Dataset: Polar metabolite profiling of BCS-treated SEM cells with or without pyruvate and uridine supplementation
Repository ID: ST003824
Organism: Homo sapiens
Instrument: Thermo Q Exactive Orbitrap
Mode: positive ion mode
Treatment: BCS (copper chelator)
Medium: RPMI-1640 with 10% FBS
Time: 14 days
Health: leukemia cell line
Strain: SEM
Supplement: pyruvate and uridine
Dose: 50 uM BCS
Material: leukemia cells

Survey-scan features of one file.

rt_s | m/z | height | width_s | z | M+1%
452 | 95.049 | 4.7e4 | 11 | - | -
452 | 198.076 | 4.5e4 | 12 | - | -
452 | 681.475 | 3.7e4 | 14 | - | -
454 | 399.144 | 4.4e5 | 12 | - | -
454 | 262.091 | 1.7e5 | 17 | - | -
454 | 192.101 | 1.6e5 | 9 | - | -
454 | 129.064 | 1.1e5 | 11 | - | -
454 | 182.089 | 8.7e4 | 11 | - | -
454 | 182.074 | 8.6e4 | 8 | - | -
454 | 137.059 | 6.6e4 | 15 | - | -
454 | 453.172 | 6.5e4 | 6 | - | -
454 | 190.101 | 5.0e4 | 9 | - | -
454 | 121.064 | 4.9e4 | 8 | - | -
454 | 177.112 | 4.7e4 | 41 | - | -
454 | 208.103 | 4.3e4 | 14 | - | -
454 | 153.065 | 4.3e4 | 24 | - | -
454 | 328.107 | 4.0e4 | 8 | - | -
455 | 122.081 | 4.2e5 | 11 | - | -
455 | 189.087 | 1.8e5 | 14 | - | -
455 | 382.132 | 9.6e4 | 23 | - | -
455 | 383.149 | 8.6e4 | 11 | - | -
455 | 430.238 | 5.2e4 | 8 | - | -
455 | 328.010 | 4.9e4 | 42 | - | -
455 | 186.112 | 3.9e4 | 20 | - | -
457 | 128.070 | 5.2e5 | 14 | 1 | 7
457 | 201.050 | 2.3e5 | 15 | - | -
457 | 786.156 | 1.9e5 | 11 | 1 | 33
457 | 146.081 | 1.1e5 | 14 | - | -
457 | 257.026 | 1.1e5 | 18 | - | -
457 | 575.126 | 1.0e5 | 11 | - | -
457 | 274.273 | 6.1e4 | 57 | - | -
457 | 319.075 | 5.7e4 | 15 | - | -
457 | 223.032 | 5.2e4 | 9 | - | -
457 | 226.075 | 4.6e4 | 33 | - | -
457 | 174.112 | 4.5e4 | 42 | - | -
457 | 184.038 | 4.3e4 | 20 | - | -
457 | 708.504 | 3.9e4 | 9 | - | -
458 | 252.107 | 1.9e5 | 56 | - | -
458 | 124.087 | 1.8e5 | 98 | - | -
458 | 177.159 | 1.5e5 | 36 | - | -
